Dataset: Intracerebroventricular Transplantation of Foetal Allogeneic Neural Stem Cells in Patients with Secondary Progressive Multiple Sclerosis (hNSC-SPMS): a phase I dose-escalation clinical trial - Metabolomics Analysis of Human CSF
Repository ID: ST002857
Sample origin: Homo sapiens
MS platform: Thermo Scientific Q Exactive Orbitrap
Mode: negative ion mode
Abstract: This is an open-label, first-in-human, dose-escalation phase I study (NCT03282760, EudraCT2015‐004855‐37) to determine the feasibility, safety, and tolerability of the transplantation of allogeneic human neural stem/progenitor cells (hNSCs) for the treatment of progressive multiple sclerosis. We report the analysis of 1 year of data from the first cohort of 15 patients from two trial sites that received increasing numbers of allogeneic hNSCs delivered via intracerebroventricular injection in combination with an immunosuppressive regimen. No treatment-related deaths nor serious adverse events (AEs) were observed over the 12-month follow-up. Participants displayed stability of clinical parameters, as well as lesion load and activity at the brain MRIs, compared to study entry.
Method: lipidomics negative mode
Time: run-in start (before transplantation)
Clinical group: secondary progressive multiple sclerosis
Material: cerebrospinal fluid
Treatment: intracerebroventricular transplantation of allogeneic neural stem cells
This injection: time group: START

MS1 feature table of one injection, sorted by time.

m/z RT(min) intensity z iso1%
274.1315 0.06 9.5e3 - -
287.9946 0.06 7.0e3 - -
211.1336 0.06 9.0e3 - -
346.0562 0.08 9.0e3 - -
159.8840 0.08 7.4e3 - -
183.1021 0.09 8.8e3 - -
281.1874 0.09 8.7e3 - -
276.1467 0.09 8.2e3 - -
189.0664 0.09 8.0e3 - -
327.1930 0.10 1.0e4 - -
304.1671 0.10 8.6e3 - -
177.0855 0.10 8.4e3 - -
175.0505 0.10 7.0e3 - -
148.0870 0.11 9.6e3 - -
524.1364 0.11 9.1e3 - -
255.1251 0.11 9.1e3 - -
156.0769 0.11 8.2e3 - -
129.0545 0.11 7.9e3 - -
374.0456 0.11 8.4e3 - -
447.0827 0.12 9.2e3 - -
128.0705 0.13 7.2e3 - -
272.1515 0.13 8.2e3 - -
216.0888 0.13 8.1e3 - -
150.0119 0.13 7.9e3 - -
154.1057 0.13 7.5e3 - -
244.1555 0.14 8.5e3 - -
242.1510 0.14 8.0e3 - -
179.0706 0.15 6.6e3 - -
165.8366 0.20 1.2e5 - -
195.0506 0.20 1.1e5 - -
820.4663 0.22 1.1e5 - -
316.9870 0.24 1.1e5 - -
428.9039 0.24 1.0e5 - -
326.9191 0.24 1.0e5 - -
608.5985 0.26 1.2e5 - -
666.5571 0.26 1.2e5 - -
390.7969 0.26 1.2e5 - -
204.9412 0.26 1.2e5 - -
424.7116 0.26 1.2e5 - -
772.6876 0.26 1.1e5 - -
864.5606 0.26 1.1e5 - -
544.6225 0.26 1.1e5 - -
636.7207 0.26 1.1e5 - -
572.1126 0.26 1.1e5 - -
686.6893 0.26 1.1e5 - -
630.6450 0.26 1.1e5 - -
436.8018 0.26 1.0e5 - -
320.8842 0.26 1.0e5 - -
632.6420 0.26 1.0e5 - -
275.0543 0.26 8.0e4 - -
498.8423 0.28 1.3e5 - -
554.7178 0.28 1.3e5 - -
506.7141 0.28 1.2e5 - -
656.6878 0.28 1.2e5 - -
470.8026 0.28 1.2e5 - -
682.8135 0.28 1.1e5 - -
532.7561 0.28 1.1e5 - -
532.9543 0.28 1.1e5 - -
570.6887 0.28 1.1e5 - -
576.6810 0.28 1.0e5 - -
308.8199 0.28 1.0e5 - -
740.7713 0.28 1.0e5 - -
378.8429 0.28 1.0e5 - -
820.7763 0.28 9.4e4 - -
446.7588 0.28 8.9e4 - -
588.9427 0.28 8.9e4 - -
460.8480 0.28 8.8e4 - -
330.8415 0.28 8.3e4 - -
556.9991 0.28 7.6e4 - -
506.9378 0.30 1.2e5 - -
354.9115 0.30 8.8e4 - -
436.9139 0.30 8.6e4 - -
576.8769 0.30 7.5e4 - -
282.8927 0.32 1.3e5 - -
422.8551 0.32 1.2e5 - -
239.0772 0.32 1.2e5 - -
626.8541 0.32 1.2e5 - -
378.9562 0.32 1.1e5 - -
706.8602 0.32 1.1e5 - -
430.9697 0.32 1.0e5 - -
518.9175 0.32 9.8e4 - -
600.9212 0.32 9.5e4 - -
240.9652 0.32 8.8e4 - -
648.9844 0.34 1.2e5 - -
484.8944 0.34 1.2e5 - -
774.9958 0.34 1.2e5 - -
673.0288 0.34 1.1e5 - -
670.8630 0.34 1.1e5 - -
153.0160 0.34 9.7e4 - -
413.0535 0.34 9.5e4 - -
391.0719 0.34 9.2e4 - -
512.9723 0.34 8.9e4 - -
473.0746 0.34 7.1e4 - -
798.9568 0.36 1.2e5 - -
650.8986 0.36 1.2e5 - -
732.9016 0.36 9.5e4 - -
880.9618 0.36 9.5e4 - -
320.9972 0.36 9.4e4 - -
592.9396 0.36 9.3e4 - -
402.8912 0.36 9.3e4 - -
624.8825 0.36 9.2e4 - -
878.8795 0.36 8.8e4 - -
960.8843 0.36 8.5e4 - -
674.9432 0.36 7.9e4 - -
731.0133 0.36 7.8e4 - -
1042.8859 0.36 7.3e4 - -
418.9486 0.36 7.1e4 - -
544.9594 0.36 6.8e4 - -
656.9146 0.38 1.2e5 - -
680.9585 0.38 1.2e5 - -
738.9173 0.38 1.2e5 - -
762.9625 0.38 1.1e5 - -
902.9248 0.38 1.0e5 - -
510.9356 0.38 9.8e4 - -
331.0003 0.38 9.2e4 - -
754.9771 0.38 8.7e4 - -
844.9649 0.38 8.6e4 - -
926.9681 0.38 8.2e4 - -
618.9365 0.38 8.1e4 - -
984.9276 0.38 7.4e4 - -
724.9853 0.38 6.7e4 - -
224.9335 0.38 6.5e4 - -
536.9335 0.38 6.5e4 - -
236.1402 0.38 6.4e4 - -
812.9361 0.38 6.1e4 - -
700.9407 0.38 6.1e4 - -
208.1087 0.38 5.5e4 - -
1008.9716 0.38 4.5e4 - -
598.9552 0.40 1.3e5 - -
426.9614 0.40 1.2e5 - -
164.0821 0.40 1.0e5 - -
560.9782 0.40 9.9e4 - -
442.9929 0.40 9.9e4 - -
204.9701 0.40 9.1e4 - -
314.9690 0.40 8.2e4 - -
642.9815 0.40 8.1e4 - -
262.9294 0.40 7.8e4 - -
413.0037 0.40 7.7e4 - -
434.9487 0.40 7.7e4 - -
524.9961 0.40 7.3e4 - -
516.9520 0.40 7.2e4 - -
360.9900 0.40 7.1e4 - -
222.1245 0.40 6.5e4 - -
712.9637 0.40 6.4e4 - -
207.1134 0.40 6.3e4 - -
352.9456 0.40 5.6e4 - -
428.9326 0.40 5.4e4 - -
454.9308 0.40 5.3e4 - -
156.9899 0.40 5.1e4 - -
206.0930 0.40 5.0e4 - -
806.9871 0.40 4.6e4 - -
264.0160 0.40 3.8e4 - -
794.9674 0.40 3.6e4 - -
231.0903 0.40 3.4e4 - -
224.0316 0.41 8.8e4 - -
478.9749 0.41 7.8e4 - -
411.0237 0.41 6.9e4 - -
344.9585 0.41 5.8e4 - -
227.1011 0.41 5.1e4 - -
220.1089 0.41 4.2e4 - -
166.0977 0.41 4.0e4 - -
301.0059 0.41 3.8e4 - -
262.9554 0.41 3.3e4 - -
290.9245 0.41 3.0e4 - -
194.0929 0.42 5.0e4 - -
192.1137 0.42 4.9e4 - -
217.1091 0.42 4.7e4 - -
197.0927 0.42 3.7e4 - -
263.0954 0.42 3.4e4 - -
173.1036 0.43 5.1e4 - -
529.0380 0.43 4.7e4 - -
552.9992 0.43 4.1e4 - -
470.9970 0.43 3.0e4 - -
405.0244 0.43 2.9e4 - -
266.1513 0.43 2.6e4 - -
219.1248 0.43 2.5e4 - -
227.0042 0.43 2.5e4 - -
278.1513 0.43 1.9e4 - -
248.1405 0.43 5.4e4 - -
226.0066 0.43 2.9e4 - -
152.0819 0.43 2.6e4 - -
193.1089 0.43 2.5e4 - -
183.1132 0.44 9.0e4 - -
145.0972 0.44 4.1e4 - -
463.0124 0.44 3.9e4 - -
262.1022 0.44 3.4e4 - -
273.1360 0.44 2.2e4 - -
302.9169 0.44 2.1e4 - -
241.1558 0.44 2.1e4 - -
259.0828 0.44 2.1e4 - -
202.0980 0.45 5.0e4 - -
422.9909 0.45 3.4e4 - -
611.0413 0.45 2.2e4 - -
168.0770 0.45 2.2e4 - -
218.1295 0.45 1.6e4 - -
176.9801 0.45 3.8e4 - -
299.0065 0.46 6.4e4 - -
258.9843 0.46 2.3e4 - -
340.9875 0.47 2.5e4 - -
214.0982 0.47 2.2e4 - -
